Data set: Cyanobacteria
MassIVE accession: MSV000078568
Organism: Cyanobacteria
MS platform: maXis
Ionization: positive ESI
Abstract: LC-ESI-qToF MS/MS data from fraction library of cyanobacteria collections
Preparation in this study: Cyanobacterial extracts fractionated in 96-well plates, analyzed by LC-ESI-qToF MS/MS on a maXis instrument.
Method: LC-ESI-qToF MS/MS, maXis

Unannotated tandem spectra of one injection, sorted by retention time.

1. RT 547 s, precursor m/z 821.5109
226.9542 / 12, 277.1395 / 10, 289.1371 / 13, 335.2542 / 11, 377.1843 / 21, 775.4672 / 13, 776.4604 / 19, 819.5594 / 52, 819.6793 / 11, 821.5030 / 100

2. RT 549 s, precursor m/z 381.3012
109.1011 / 11, 133.1047 / 5, 217.1458 / 6, 280.2142 / 5, 321.1873 / 5, 346.1979 / 6, 349.2860 / 6, 350.7457 / 6, 357.1941 / 10, 381.2982 / 100

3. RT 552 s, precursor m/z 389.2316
161.0420 / 11, 201.0482 / 11, 273.1227 / 11, 323.0696 / 12, 331.1554 / 30, 335.1438 / 11, 349.1680 / 19, 381.2321 / 17, 387.2510 / 12, 389.2289 / 100

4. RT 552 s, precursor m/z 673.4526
149.1412 / 11, 200.9551 / 11, 239.1891 / 11, 488.3014 / 11, 502.2409 / 14, 527.4167 / 12, 535.3635 / 11, 620.7200 / 11, 669.1921 / 12, 673.4506 / 100

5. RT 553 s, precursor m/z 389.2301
253.1753 / 10, 275.1128 / 11, 286.2297 / 10, 331.1556 / 13, 341.1992 / 10, 349.1697 / 10, 350.1788 / 11, 381.7296 / 10, 382.7563 / 10, 389.2289 / 100

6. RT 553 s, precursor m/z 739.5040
229.1415 / 25, 285.2410 / 100, 286.2462 / 22, 439.3409 / 54, 440.3422 / 16, 479.3698 / 28, 480.3745 / 15, 559.4359 / 26, 560.4375 / 17, 577.4333 / 18

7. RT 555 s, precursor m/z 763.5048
158.9638 / 3, 424.9020 / 3, 447.2873 / 3, 469.2734 / 15, 470.2843 / 7, 535.2937 / 3, 536.2905 / 3, 759.4652 / 2, 760.4922 / 2, 763.4963 / 100

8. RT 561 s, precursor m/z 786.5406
226.9524 / 21, 364.1339 / 9, 567.2518 / 9, 569.4155 / 8, 610.5040 / 26, 611.5048 / 13, 692.8458 / 8, 753.5364 / 11, 782.4899 / 9, 786.5372 / 100

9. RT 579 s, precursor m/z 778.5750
282.2827 / 78, 371.1628 / 44, 387.1228 / 53, 469.2749 / 60, 470.2790 / 54, 597.3596 / 54, 602.5351 / 100, 693.4216 / 97, 694.4205 / 57, 778.5679 / 49

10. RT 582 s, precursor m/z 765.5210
162.1096 / 23, 243.0927 / 33, 469.2762 / 100, 470.2791 / 33, 537.3074 / 31, 538.3105 / 27, 694.4232 / 24, 761.4974 / 31, 762.4318 / 22, 763.5016 / 33

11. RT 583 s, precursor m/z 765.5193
226.9511 / 4, 294.9324 / 3, 313.2767 / 3, 469.2755 / 5, 492.8806 / 3, 537.3049 / 4, 566.8830 / 5, 644.3182 / 5, 763.4963 / 4, 765.5098 / 100

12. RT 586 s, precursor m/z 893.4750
286.9843 / 14, 583.2552 / 36, 655.2700 / 21, 697.3174 / 15, 765.3763 / 16, 767.3527 / 14, 807.3964 / 30, 875.4586 / 17, 876.4572 / 13, 893.4657 / 100

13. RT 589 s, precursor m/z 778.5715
282.2797 / 9, 469.2784 / 26, 541.3022 / 11, 602.5302 / 21, 603.5364 / 13, 653.3860 / 100, 654.3906 / 30, 655.3951 / 13, 693.4158 / 16, 763.4792 / 11

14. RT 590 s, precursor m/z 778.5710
301.0871 / 30, 373.1112 / 22, 469.2755 / 34, 584.5295 / 24, 602.5379 / 24, 603.5239 / 25, 653.3855 / 100, 654.3859 / 21, 655.3987 / 21, 693.4171 / 28

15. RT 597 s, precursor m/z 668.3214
422.2403 / 55, 492.2134 / 47, 503.2461 / 71, 504.2512 / 47, 549.2817 / 100, 567.2953 / 69, 575.2615 / 52, 593.2628 / 46, 649.3049 / 51, 650.2986 / 60

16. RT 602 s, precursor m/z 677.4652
143.0382 / 14, 223.1108 / 14, 281.1411 / 13, 335.2524 / 15, 519.3655 / 100, 520.3676 / 61, 521.3536 / 17, 573.4196 / 25, 574.4062 / 18, 601.4310 / 14

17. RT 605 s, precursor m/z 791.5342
313.2720 / 20, 314.2794 / 9, 497.3086 / 30, 498.3105 / 14, 499.3157 / 14, 535.2799 / 19, 537.3041 / 9, 744.5427 / 9, 787.5131 / 9, 791.5258 / 100

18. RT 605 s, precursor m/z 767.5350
226.9491 / 17, 229.1454 / 15, 269.1732 / 16, 313.2739 / 100, 314.2787 / 17, 507.4084 / 41, 508.4063 / 25, 587.4633 / 22, 605.4675 / 12, 749.5078 / 21

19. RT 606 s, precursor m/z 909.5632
226.9523 / 10, 363.1797 / 4, 631.3281 / 19, 632.3264 / 7, 681.3436 / 7, 682.3608 / 5, 747.4958 / 5, 770.8379 / 6, 796.0204 / 4, 909.5547 / 100

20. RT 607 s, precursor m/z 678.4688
407.2769 / 46, 507.3567 / 41, 519.3630 / 99, 520.3611 / 76, 613.4073 / 40, 631.4084 / 100, 643.4521 / 83, 644.4362 / 49, 675.3053 / 52, 675.4575 / 50

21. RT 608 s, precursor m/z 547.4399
193.0126 / 39, 291.1967 / 12, 305.1384 / 100, 306.1451 / 18, 307.1653 / 9, 313.2687 / 9, 323.1522 / 40, 532.4404 / 10, 545.3727 / 12, 547.4327 / 47

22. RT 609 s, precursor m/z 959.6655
301.1409 / 6, 413.2663 / 100, 414.2677 / 39, 415.2721 / 5, 457.2543 / 7, 569.3792 / 29, 570.3813 / 21, 571.3806 / 6, 956.7507 / 6, 957.7828 / 5

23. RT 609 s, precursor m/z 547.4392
113.1340 / 9, 193.0132 / 68, 305.1376 / 100, 306.1426 / 14, 313.2709 / 9, 323.1493 / 30, 529.4131 / 11, 545.3727 / 15, 545.4641 / 11, 547.4323 / 12

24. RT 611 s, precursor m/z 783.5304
201.0371 / 13, 301.0912 / 19, 373.1055 / 10, 385.1814 / 10, 469.2757 / 18, 541.3034 / 25, 542.3068 / 12, 555.3166 / 10, 781.4976 / 10, 783.5202 / 100

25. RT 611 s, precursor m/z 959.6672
232.9474 / 10, 301.1391 / 13, 410.4829 / 11, 413.2666 / 100, 414.2635 / 14, 569.3765 / 55, 570.3776 / 22, 571.3893 / 12, 915.4547 / 15, 955.7590 / 15

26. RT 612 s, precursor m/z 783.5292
201.0451 / 6, 226.9545 / 6, 373.1066 / 8, 583.3356 / 6, 589.4807 / 8, 781.4924 / 7, 781.5109 / 7, 781.5312 / 6, 781.5842 / 7, 783.5244 / 100

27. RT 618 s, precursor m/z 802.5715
314.2760 / 46, 315.1117 / 48, 430.9217 / 44, 497.3109 / 52, 569.3331 / 34, 680.4476 / 37, 681.4127 / 79, 721.4491 / 100, 761.4757 / 68, 799.4678 / 45

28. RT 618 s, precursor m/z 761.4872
158.9624 / 8, 226.9517 / 19, 285.2455 / 7, 313.2729 / 13, 317.2031 / 7, 534.2662 / 7, 680.7493 / 7, 692.4998 / 7, 693.4849 / 8, 761.4815 / 100

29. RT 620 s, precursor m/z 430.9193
158.9663 / 14, 226.9534 / 100, 227.9521 / 10, 362.9290 / 11, 392.2106 / 5, 397.3369 / 8, 412.2361 / 8, 427.3538 / 9, 428.3069 / 10, 428.4153 / 6

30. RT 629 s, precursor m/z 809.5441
226.9519 / 11, 301.0887 / 6, 385.1898 / 6, 497.3040 / 11, 498.3072 / 7, 721.4469 / 20, 722.4496 / 9, 791.5272 / 8, 807.5178 / 29, 809.5381 / 100

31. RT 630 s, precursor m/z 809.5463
301.0877 / 3, 497.3080 / 8, 569.3287 / 5, 570.3302 / 3, 721.4484 / 14, 722.4521 / 6, 791.5226 / 6, 792.5325 / 4, 807.5207 / 3, 809.5387 / 100

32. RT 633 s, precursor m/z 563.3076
158.9653 / 8, 226.9517 / 16, 227.9527 / 6, 294.9365 / 8, 362.9298 / 11, 430.9216 / 6, 461.2330 / 11, 534.2614 / 8, 535.3040 / 7, 563.3030 / 100

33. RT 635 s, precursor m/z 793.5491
226.9484 / 12, 314.2817 / 7, 319.2303 / 8, 497.3073 / 27, 498.3027 / 19, 537.3020 / 13, 728.8195 / 8, 790.5135 / 9, 791.5345 / 8, 793.5451 / 100

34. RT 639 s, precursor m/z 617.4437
226.9498 / 14, 491.3298 / 12, 491.3605 / 14, 530.3886 / 16, 531.3657 / 29, 532.3633 / 14, 571.3951 / 13, 599.4273 / 21, 615.5009 / 13, 617.4402 / 100

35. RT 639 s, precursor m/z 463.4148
143.0525 / 39, 158.9685 / 35, 184.8828 / 30, 200.9609 / 30, 393.2048 / 34, 428.2302 / 59, 460.2875 / 32, 461.3981 / 36, 461.7594 / 32, 463.4153 / 100

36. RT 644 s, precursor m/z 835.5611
226.9538 / 47, 430.9091 / 34, 497.2976 / 16, 498.9019 / 20, 566.8911 / 35, 702.8557 / 36, 709.4450 / 23, 770.8447 / 20, 833.5415 / 17, 835.5524 / 100

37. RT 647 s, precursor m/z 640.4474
218.9087 / 11, 226.9515 / 17, 275.1787 / 10, 289.1802 / 11, 515.3524 / 11, 569.3826 / 35, 570.3788 / 11, 609.8623 / 12, 638.7750 / 12, 640.4426 / 100

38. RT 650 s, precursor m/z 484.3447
141.9997 / 6, 206.0442 / 15, 282.8958 / 7, 315.1567 / 7, 441.2962 / 100, 442.3042 / 32, 481.4241 / 26, 482.4265 / 7, 482.5245 / 9, 482.5553 / 9

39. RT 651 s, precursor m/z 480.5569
184.8988 / 8, 206.0429 / 14, 315.1628 / 7, 353.1800 / 7, 354.0146 / 7, 417.3395 / 7, 441.2960 / 100, 442.2941 / 31, 443.3051 / 15, 480.5512 / 58

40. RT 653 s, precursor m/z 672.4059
129.9888 / 8, 226.9540 / 12, 307.1615 / 11, 472.9087 / 8, 640.4371 / 11, 640.9384 / 7, 669.9612 / 11, 670.3631 / 8, 670.4952 / 8, 672.4035 / 100

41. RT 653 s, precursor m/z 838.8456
158.9642 / 24, 226.9532 / 100, 362.9289 / 23, 430.9196 / 32, 498.9030 / 17, 566.8823 / 21, 634.8727 / 19, 702.8651 / 38, 835.5597 / 40, 836.5639 / 26

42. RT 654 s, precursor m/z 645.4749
184.8910 / 13, 226.9527 / 18, 333.2111 / 12, 430.9202 / 10, 508.9009 / 11, 568.4478 / 13, 577.4454 / 15, 622.2343 / 14, 643.4518 / 15, 645.4707 / 100

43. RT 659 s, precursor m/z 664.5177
158.9644 / 24, 191.1024 / 10, 226.9539 / 30, 362.9263 / 19, 388.8472 / 10, 430.9141 / 22, 456.8401 / 17, 661.4632 / 16, 662.4678 / 16, 664.5140 / 100

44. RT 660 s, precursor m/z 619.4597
362.9358 / 11, 366.2390 / 11, 449.3293 / 11, 450.3315 / 13, 490.3665 / 21, 531.3657 / 53, 601.4454 / 40, 602.4426 / 18, 617.4336 / 19, 619.4543 / 100

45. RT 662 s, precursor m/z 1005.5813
226.9539 / 14, 323.1988 / 6, 344.9363 / 9, 457.2668 / 7, 498.8906 / 8, 566.8779 / 7, 835.5596 / 8, 937.5816 / 100, 938.5831 / 60, 939.5910 / 21

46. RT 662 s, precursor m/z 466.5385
55.9722 / 8, 127.1473 / 8, 226.9493 / 8, 242.2900 / 7, 277.1641 / 8, 301.1834 / 8, 316.3225 / 12, 397.2213 / 7, 403.0941 / 10, 466.5319 / 100

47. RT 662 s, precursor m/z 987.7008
226.9491 / 29, 362.9235 / 10, 441.2982 / 100, 442.2986 / 34, 457.2371 / 14, 569.3798 / 59, 570.3842 / 15, 570.4567 / 9, 938.5714 / 13, 987.6944 / 13

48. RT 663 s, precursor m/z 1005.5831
226.9505 / 21, 592.8049 / 15, 682.3445 / 12, 835.5483 / 16, 836.5526 / 11, 838.8148 / 10, 838.8528 / 12, 937.5887 / 100, 938.5832 / 57, 939.5899 / 28

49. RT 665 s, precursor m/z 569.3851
158.9618 / 13, 226.9512 / 60, 294.9421 / 16, 362.9252 / 43, 363.9338 / 11, 430.9146 / 55, 432.9169 / 10, 441.2981 / 9, 567.4365 / 7, 569.3795 / 100

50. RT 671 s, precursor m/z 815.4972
285.2389 / 5, 469.2757 / 16, 497.3042 / 6, 519.2945 / 6, 682.4228 / 5, 747.4993 / 100, 748.5035 / 32, 749.5026 / 17, 769.4892 / 7, 812.5485 / 6

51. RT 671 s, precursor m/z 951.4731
158.9686 / 29, 226.9524 / 19, 469.2841 / 17, 509.2676 / 16, 559.2862 / 33, 747.5020 / 100, 748.4988 / 53, 749.5029 / 25, 769.4744 / 24, 905.4572 / 46

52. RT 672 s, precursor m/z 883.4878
441.3063 / 4, 469.2800 / 9, 509.2679 / 4, 519.2913 / 5, 591.2459 / 4, 747.4987 / 100, 748.5043 / 58, 749.5061 / 16, 750.4976 / 4, 881.5523 / 4

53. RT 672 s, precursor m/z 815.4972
469.2776 / 8, 470.2755 / 2, 519.2882 / 4, 747.5015 / 100, 748.5049 / 53, 749.5078 / 17, 750.5127 / 4, 769.4814 / 8, 770.4894 / 4, 815.4986 / 3

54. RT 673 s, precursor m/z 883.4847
226.9484 / 6, 441.2916 / 4, 469.2785 / 9, 519.2925 / 7, 520.2941 / 5, 747.5016 / 100, 748.5043 / 50, 749.5098 / 14, 753.6622 / 5, 881.5072 / 5

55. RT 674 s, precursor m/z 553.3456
209.0508 / 6, 441.2086 / 13, 441.2979 / 8, 497.2785 / 100, 497.8827 / 6, 498.2816 / 37, 498.3580 / 7, 499.2877 / 7, 532.4698 / 7, 550.6121 / 11

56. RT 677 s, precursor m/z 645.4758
407.2768 / 9, 478.3662 / 11, 518.3934 / 29, 519.3985 / 10, 535.3981 / 11, 550.3861 / 11, 559.3960 / 10, 627.4591 / 26, 628.4638 / 8, 645.4706 / 100

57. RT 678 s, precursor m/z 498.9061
83.9686 / 9, 158.9646 / 19, 184.8882 / 12, 226.9526 / 100, 290.9975 / 9, 294.9367 / 13, 362.9267 / 22, 457.3511 / 11, 495.5645 / 11, 496.5566 / 8

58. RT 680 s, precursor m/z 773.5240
158.9632 / 4, 226.9515 / 23, 362.9284 / 8, 430.9114 / 17, 495.2865 / 12, 496.2837 / 4, 498.8994 / 12, 566.8895 / 10, 634.8771 / 7, 773.5143 / 100

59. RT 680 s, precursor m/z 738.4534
158.9621 / 18, 226.9502 / 19, 302.2094 / 10, 362.9306 / 14, 442.2851 / 12, 566.8939 / 16, 735.4976 / 16, 736.4835 / 16, 736.5660 / 11, 738.4432 / 100

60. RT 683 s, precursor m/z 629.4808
158.9632 / 5, 226.9510 / 10, 362.9228 / 7, 430.9142 / 6, 595.3528 / 5, 625.6417 / 9, 626.6560 / 8, 627.4562 / 10, 627.5132 / 7, 629.4758 / 100
